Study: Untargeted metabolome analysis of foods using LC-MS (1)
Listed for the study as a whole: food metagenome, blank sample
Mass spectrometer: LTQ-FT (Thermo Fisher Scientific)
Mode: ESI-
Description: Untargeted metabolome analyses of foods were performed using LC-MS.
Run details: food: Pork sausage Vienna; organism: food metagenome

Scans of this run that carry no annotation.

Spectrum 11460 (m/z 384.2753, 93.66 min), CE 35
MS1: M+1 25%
128.0046|34.6  255.2269|100.0
340.3024|38.8  366.3695|91.7

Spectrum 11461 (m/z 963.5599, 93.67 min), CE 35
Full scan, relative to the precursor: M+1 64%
462.4592|100.0

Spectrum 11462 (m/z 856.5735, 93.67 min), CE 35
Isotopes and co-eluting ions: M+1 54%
313.2080|59.0  462.3683|100.0
565.5637|29.2  575.7304|26.2
796.8729|60.6  798.0609|91.0

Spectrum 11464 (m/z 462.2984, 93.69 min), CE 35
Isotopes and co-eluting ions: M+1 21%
140.0310|7.0  195.9831|100.0
197.0754|6.5  265.2829|23.3
266.3134|6.3  401.2920|78.3
402.3482|24.9

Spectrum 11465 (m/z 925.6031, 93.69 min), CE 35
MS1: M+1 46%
294.7423|44.3  462.5507|100.0
464.3465|98.0  549.2850|23.7
579.3539|65.5  582.4994|84.2
635.1441|26.6  707.4672|69.3
881.4651|14.3  891.3415|25.9

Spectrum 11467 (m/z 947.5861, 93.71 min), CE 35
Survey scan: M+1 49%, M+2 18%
462.3836|100.0  463.3917|50.7
887.5117|4.6

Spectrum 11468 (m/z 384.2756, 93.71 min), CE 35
128.0211|51.5  255.2834|100.0
340.4094|50.6  366.3251|93.9

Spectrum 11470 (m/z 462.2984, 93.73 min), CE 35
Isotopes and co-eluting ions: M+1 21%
140.0436|9.0  195.9758|100.0
197.0185|12.2  265.2831|19.3
401.3132|63.0  402.3133|46.9

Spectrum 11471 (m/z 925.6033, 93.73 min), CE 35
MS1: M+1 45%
463.2305|100.0  881.2914|97.1

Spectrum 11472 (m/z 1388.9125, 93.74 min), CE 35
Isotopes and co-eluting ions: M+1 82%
1068.6180|100.0

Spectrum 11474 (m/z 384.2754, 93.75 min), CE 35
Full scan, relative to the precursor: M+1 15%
128.0086|40.0  255.2088|97.1
340.3582|41.1  366.2901|100.0

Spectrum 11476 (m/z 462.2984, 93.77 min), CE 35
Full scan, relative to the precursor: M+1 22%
139.9497|7.2  195.9810|100.0
197.1093|6.2  265.2744|21.3
401.3192|75.8  402.3893|23.5

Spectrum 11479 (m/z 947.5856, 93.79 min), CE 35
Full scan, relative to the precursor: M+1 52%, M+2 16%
462.4118|100.0  463.4532|55.7

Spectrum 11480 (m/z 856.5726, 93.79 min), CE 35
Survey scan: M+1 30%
280.2319|23.8  286.0963|60.9
415.3215|22.5  416.1309|28.4
462.3754|66.3  473.1998|38.4
577.5975|46.8  769.6453|16.8
794.8333|20.3  796.5289|29.1
807.0490|88.1  810.7729|100.0
813.6750|79.6  818.0489|17.6
819.9078|67.0  821.0168|30.3

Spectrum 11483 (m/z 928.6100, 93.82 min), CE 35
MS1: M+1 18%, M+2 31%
416.1501|11.8  462.3258|68.0
463.4119|36.4  464.6989|58.7
465.7696|23.9  606.9211|46.9
749.7445|50.7  836.0682|19.2
913.2147|100.0

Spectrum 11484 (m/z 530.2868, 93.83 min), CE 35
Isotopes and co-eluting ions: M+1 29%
305.3046|6.7  333.3384|10.0
462.3541|100.0

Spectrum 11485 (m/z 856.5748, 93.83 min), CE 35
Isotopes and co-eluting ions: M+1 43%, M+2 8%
560.5117|16.5  594.7319|11.7
776.8860|23.8  801.8289|31.3
804.2996|9.3  810.4404|18.6
820.3591|100.0

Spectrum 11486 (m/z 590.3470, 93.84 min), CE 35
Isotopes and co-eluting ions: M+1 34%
305.2318|6.5  462.5454|4.8
530.3696|100.0  554.3480|4.3

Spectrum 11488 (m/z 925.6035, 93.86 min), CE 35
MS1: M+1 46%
462.3911|100.0

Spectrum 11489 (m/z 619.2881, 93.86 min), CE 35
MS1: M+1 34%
241.0217|30.4  303.2617|100.0
315.0901|44.5  439.3171|55.2

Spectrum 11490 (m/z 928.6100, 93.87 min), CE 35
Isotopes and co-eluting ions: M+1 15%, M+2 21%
462.5251|25.9  465.3782|35.8
520.4552|7.0  876.4975|100.0
882.7994|11.5  890.4902|63.7
892.4772|32.2

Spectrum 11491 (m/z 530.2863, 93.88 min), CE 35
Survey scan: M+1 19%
305.3792|6.0  333.3804|10.5
462.3957|100.0

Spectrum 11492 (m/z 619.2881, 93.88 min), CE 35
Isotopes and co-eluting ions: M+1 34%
223.1170|5.9  241.0496|46.9
259.1785|10.0  303.2957|100.0
304.3306|38.7  315.1483|60.2
316.1721|17.4  333.1121|9.1
439.2524|72.0  440.2779|17.5
574.3110|4.3

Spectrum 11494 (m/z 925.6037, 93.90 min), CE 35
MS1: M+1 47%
462.3668|100.0

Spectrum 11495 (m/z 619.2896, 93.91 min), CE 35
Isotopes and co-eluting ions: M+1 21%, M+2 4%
241.0971|21.1  303.2741|100.0
315.1049|41.7  333.0434|4.4
439.3326|43.5

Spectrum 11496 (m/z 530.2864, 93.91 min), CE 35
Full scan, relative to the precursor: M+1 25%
333.4052|12.4  462.4873|100.0

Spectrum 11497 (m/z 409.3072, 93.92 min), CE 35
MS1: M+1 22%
127.0071|19.0  145.0494|15.9
347.3661|27.2  365.4460|17.9
391.3285|100.0  392.2813|5.3

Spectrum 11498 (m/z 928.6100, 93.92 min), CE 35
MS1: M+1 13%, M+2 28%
326.8504|11.8  463.5131|45.6
464.1227|31.6  612.1263|20.1
848.3851|44.7  882.2534|100.0

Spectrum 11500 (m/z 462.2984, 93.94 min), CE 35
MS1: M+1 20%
139.9750|8.6  196.0082|94.4
265.3241|26.1  401.3858|100.0
419.4545|5.8

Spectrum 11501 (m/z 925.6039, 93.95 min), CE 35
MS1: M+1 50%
438.3425|7.8  462.4391|100.0
715.0687|4.0  906.9826|7.8
